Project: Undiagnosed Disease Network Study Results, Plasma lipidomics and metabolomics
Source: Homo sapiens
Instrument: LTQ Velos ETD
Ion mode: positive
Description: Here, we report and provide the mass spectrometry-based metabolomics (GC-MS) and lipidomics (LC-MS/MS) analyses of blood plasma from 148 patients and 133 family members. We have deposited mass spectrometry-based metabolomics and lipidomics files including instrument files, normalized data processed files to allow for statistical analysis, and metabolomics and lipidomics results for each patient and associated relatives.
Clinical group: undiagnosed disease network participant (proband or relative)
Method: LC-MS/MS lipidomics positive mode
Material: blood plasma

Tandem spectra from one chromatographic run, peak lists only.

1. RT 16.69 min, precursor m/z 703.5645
183.975 100
184.972 27
185.955 11
684.542 5
685.474 13

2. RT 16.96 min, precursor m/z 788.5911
184.073 100
265.253 4
603.535 34

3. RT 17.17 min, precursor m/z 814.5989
627.559 14
628.525 28
629.485 100
755.374 4
756.485 4

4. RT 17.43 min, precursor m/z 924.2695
149.045 14
221.084 5
223.064 13
225.044 14
267.000 16
281.051 31
285.010 34
299.062 22
341.017 42
355.070 100
359.029 32
371.100 6
429.090 9

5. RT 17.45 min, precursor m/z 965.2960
239.204 6
583.512 4
634.870 23
743.331 8
779.472 4
802.482 35
803.458 33
820.365 7
828.586 100
829.576 46
838.938 13
844.630 11
866.810 7
879.445 48
880.639 25
907.414 9
928.420 5
930.385 6
946.502 11
947.897 9

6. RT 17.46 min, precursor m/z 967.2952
415.000 5
476.133 6
524.418 4
574.433 8
587.458 6
601.369 5
710.744 9
729.667 5
778.607 12
802.508 20
803.679 8
815.942 11
831.575 16
863.515 4
881.454 100
882.440 35
904.573 6
907.518 13
908.649 6
912.592 10
949.887 6

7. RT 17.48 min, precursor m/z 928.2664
266.951 7
282.930 6
342.135 9
343.055 16
354.987 19
356.069 24
357.032 33
358.174 16
359.031 9
371.103 16
372.089 10
373.056 14
429.152 21
430.067 37
430.996 59
432.137 26
433.119 21
445.196 7
447.052 10
448.096 7
891.416 8
892.971 100

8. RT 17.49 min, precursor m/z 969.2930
307.084 32
342.859 12
502.237 34
573.511 49
604.514 13
631.025 45
639.360 13
698.427 14
704.346 21
754.628 27
786.599 21
828.763 13
841.099 22
876.524 13
883.555 100
884.562 40
887.636 43
909.541 31
911.510 14
919.540 13
924.621 23
940.359 36

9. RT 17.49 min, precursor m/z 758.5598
184.031 100
185.050 22
186.033 7

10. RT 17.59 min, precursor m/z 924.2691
134.873 5
146.982 7
149.045 17
196.802 5
223.065 11
225.043 10
266.997 17
281.051 29
285.009 31
299.063 23
324.985 5
341.018 31
355.070 100
359.028 38
429.088 12
484.113 5
599.501 6
621.482 14
797.081 5
817.086 5
902.479 5
914.063 5

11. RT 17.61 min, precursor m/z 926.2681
267.048 9
281.004 13
296.357 8
341.045 26
342.064 13
343.122 20
355.036 45
356.091 22
357.159 39
371.119 23
372.149 25
373.082 23
429.129 65
430.136 44
431.068 73
445.140 12
446.168 11
447.125 13
504.167 9
805.561 22
890.334 42
891.266 100

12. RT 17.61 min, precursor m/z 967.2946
356.273 7
438.388 18
478.236 23
502.491 10
504.564 27
627.681 16
685.322 30
700.612 10
778.632 6
783.620 8
802.613 24
803.782 28
804.651 73
805.727 50
830.694 22
846.711 15
869.513 7
872.652 24
881.598 100
882.500 24
904.406 14
950.642 34

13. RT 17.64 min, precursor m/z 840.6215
502.384 4
655.631 15
657.627 5
781.737 10
782.638 100

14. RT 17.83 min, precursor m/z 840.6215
502.343 6
556.317 14
560.108 14
655.546 100
657.655 5
699.535 5
739.576 7
781.241 25
782.538 37
804.709 5
808.497 8

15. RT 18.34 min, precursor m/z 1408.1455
703.490 93
704.480 100
705.450 18
718.468 4
886.547 53
887.513 73
888.515 13

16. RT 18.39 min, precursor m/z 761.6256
184.129 49
372.218 16
374.127 15
429.119 21
430.068 91
431.093 64
432.121 55
446.234 25
478.177 16
487.217 16
521.345 21
561.502 14
578.465 29
599.619 16
633.925 58
670.168 100
670.997 18
702.845 18
703.530 65
731.793 16
743.621 99
744.690 16

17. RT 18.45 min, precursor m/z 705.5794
184.038 100
185.022 29
186.028 10
686.548 6
687.548 14

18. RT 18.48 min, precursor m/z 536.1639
147.066 13
149.045 50
167.056 7
221.085 14
223.064 11
239.095 5
281.051 100
299.062 74
326.966 12
341.018 15
344.977 18
359.029 12
415.037 55

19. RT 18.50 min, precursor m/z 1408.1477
703.524 81
704.529 100
705.521 23
886.567 48
887.611 64
888.587 21

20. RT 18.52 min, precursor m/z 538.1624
281.022 9
282.002 5
282.992 13
505.001 50
521.003 100

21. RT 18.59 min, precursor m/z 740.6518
184.019 100
185.034 25
186.010 9
599.514 4
710.749 25
722.555 16

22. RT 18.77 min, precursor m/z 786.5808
125.000 5
184.073 100
185.077 38
186.078 36
187.081 7

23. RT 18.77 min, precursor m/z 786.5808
183.964 100
184.982 41
185.984 32
186.952 5
645.494 13
743.436 16

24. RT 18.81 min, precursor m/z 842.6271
657.566 9
783.655 18
784.513 100
804.472 48
805.413 12

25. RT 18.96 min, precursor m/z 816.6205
631.506 16
675.558 18
758.499 100

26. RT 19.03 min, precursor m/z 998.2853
281.156 11
282.131 8
299.099 20
341.113 17
342.089 8
355.083 39
356.205 20
371.211 28
372.129 11
414.996 6
416.278 9
429.219 39
430.126 56
445.297 15
446.062 11
503.067 40
504.179 31
520.236 8
724.422 6
947.245 10
962.863 20
964.180 100

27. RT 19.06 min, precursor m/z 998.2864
221.062 5
223.012 4
267.028 10
281.126 37
285.000 5
341.061 20
355.074 56
358.969 7
371.209 25
373.033 6
429.026 100
445.130 24
503.116 68
518.975 10
947.155 12
962.463 31
963.254 80

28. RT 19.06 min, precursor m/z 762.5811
125.000 4
184.074 100
185.077 43
186.078 45
187.081 10

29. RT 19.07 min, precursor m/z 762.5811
184.043 100
185.062 48
186.063 47
187.048 11

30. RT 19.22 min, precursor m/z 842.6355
184.113 4
657.667 14
783.480 12
784.535 100

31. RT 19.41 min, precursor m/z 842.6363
657.571 21
659.498 10
783.394 51
784.509 100

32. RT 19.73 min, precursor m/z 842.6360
657.663 13
782.651 4
783.583 15
784.558 100

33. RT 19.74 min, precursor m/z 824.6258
184.173 9
641.555 5
764.472 12
765.495 77
766.581 100

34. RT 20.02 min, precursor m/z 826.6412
184.043 13
343.207 13
360.247 5
427.201 7
463.348 6
464.356 18
465.495 6
502.346 7
576.552 5
603.545 34
641.560 5
740.424 5
741.409 6
764.600 10
766.565 20
767.344 96
768.527 100
790.414 5
791.608 5
792.591 7
795.601 8
809.018 13

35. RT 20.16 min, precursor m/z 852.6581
439.368 6
464.322 6
478.455 9
486.026 9
490.300 11
526.304 13
527.262 9
619.559 10
667.533 15
721.331 11
735.691 14
754.458 14
792.612 34
793.500 92
794.688 100
806.634 18
807.534 6
810.470 23
815.822 7
825.603 12
832.646 5
834.388 45

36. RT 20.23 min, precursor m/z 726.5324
361.214 20
362.261 35
363.276 20
364.240 90
365.225 100
366.224 45
707.510 13
708.502 25

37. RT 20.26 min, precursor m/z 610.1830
149.045 15
221.085 32
239.095 10
266.999 10
281.052 20
285.010 22
299.062 14
355.070 100
400.985 15
415.037 11
418.996 5

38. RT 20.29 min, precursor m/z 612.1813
220.988 4
354.987 64
355.993 43
356.978 100
373.003 6
579.008 8

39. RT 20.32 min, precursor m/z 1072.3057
249.094 11
267.175 19
281.072 47
282.227 23
325.080 15
326.027 12
341.196 19
342.075 18
355.095 86
356.081 73
371.123 12
372.226 12
429.165 72
430.164 47
445.151 30
503.190 40
504.167 50
578.066 12
816.399 10
1021.885 11
1037.582 62
1038.371 100

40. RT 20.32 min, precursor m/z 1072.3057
266.917 12
281.044 30
285.065 9
324.964 7
341.089 33
355.061 100
359.081 6
371.175 20
429.044 62
445.145 16
503.043 55
519.142 6
577.189 7
1021.176 5
1035.955 10
1037.188 82

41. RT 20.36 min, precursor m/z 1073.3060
281.057 21
281.917 18
283.034 20
327.111 17
341.028 22
342.021 36
354.976 47
356.038 43
356.878 32
358.046 19
371.116 34
429.050 30
430.058 42
431.066 62
432.069 13
498.356 64
499.367 13
504.105 18
505.108 13
506.267 17
1039.930 100
1040.646 13

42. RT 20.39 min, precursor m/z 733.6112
184.073 100
185.077 26
186.078 11

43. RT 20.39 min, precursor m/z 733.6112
184.018 100
185.019 31
185.990 13
715.580 22

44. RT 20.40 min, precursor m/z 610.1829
149.045 15
221.084 31
239.095 10
266.999 9
281.051 19
285.010 21
299.062 14
355.070 100
400.984 15
415.037 11
418.996 5

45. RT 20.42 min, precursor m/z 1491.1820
731.608 62
732.612 44
760.625 93
761.615 79
774.647 8
775.679 8
943.616 100
944.640 100

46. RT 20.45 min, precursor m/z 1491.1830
731.546 52
760.548 90
774.600 8
943.584 100

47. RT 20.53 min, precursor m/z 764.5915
125.000 4
184.073 100
185.077 44
186.078 48
187.081 11

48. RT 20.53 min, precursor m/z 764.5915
184.002 100
184.982 61
186.015 44
186.943 10
188.030 5
478.368 6
504.313 4
623.673 6
637.043 19
735.629 8

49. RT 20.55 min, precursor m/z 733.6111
184.073 100
185.077 28
186.078 11

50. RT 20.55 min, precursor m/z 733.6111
183.944 100
184.964 31
186.072 12
715.581 19

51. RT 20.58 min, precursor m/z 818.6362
183.974 6
633.526 100
759.884 14
760.538 66

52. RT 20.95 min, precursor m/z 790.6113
125.000 5
184.073 100
185.077 41
186.078 41
187.081 8

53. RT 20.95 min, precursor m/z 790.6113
184.044 100
185.024 45
186.037 39
187.104 8

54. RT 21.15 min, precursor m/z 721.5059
184.073 100
185.077 15
186.078 5
198.143 4
280.300 25
281.302 7
623.938 4

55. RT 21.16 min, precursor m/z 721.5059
184.019 100
184.983 14
280.200 47
441.975 6
447.293 5
491.657 9
534.353 4
579.413 6
580.634 12
596.490 11
597.487 28
606.508 10
632.348 5
661.285 12
669.054 6
699.965 5
703.482 13

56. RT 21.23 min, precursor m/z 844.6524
183.935 6
659.522 23
785.533 59
786.645 100

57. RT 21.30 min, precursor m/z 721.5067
184.074 100
185.077 27
186.078 15

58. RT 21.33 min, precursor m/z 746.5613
184.017 100
185.004 13
603.503 8
604.537 17
605.496 99
728.544 12

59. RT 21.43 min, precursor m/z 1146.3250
285.060 6
340.999 9
355.039 23
370.973 6
429.083 52
445.085 22
503.147 10
577.076 4
832.056 8
941.630 7
962.674 4
1042.971 5
1109.810 19
1111.138 100

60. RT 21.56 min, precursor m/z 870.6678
685.589 4
811.488 10
812.559 100
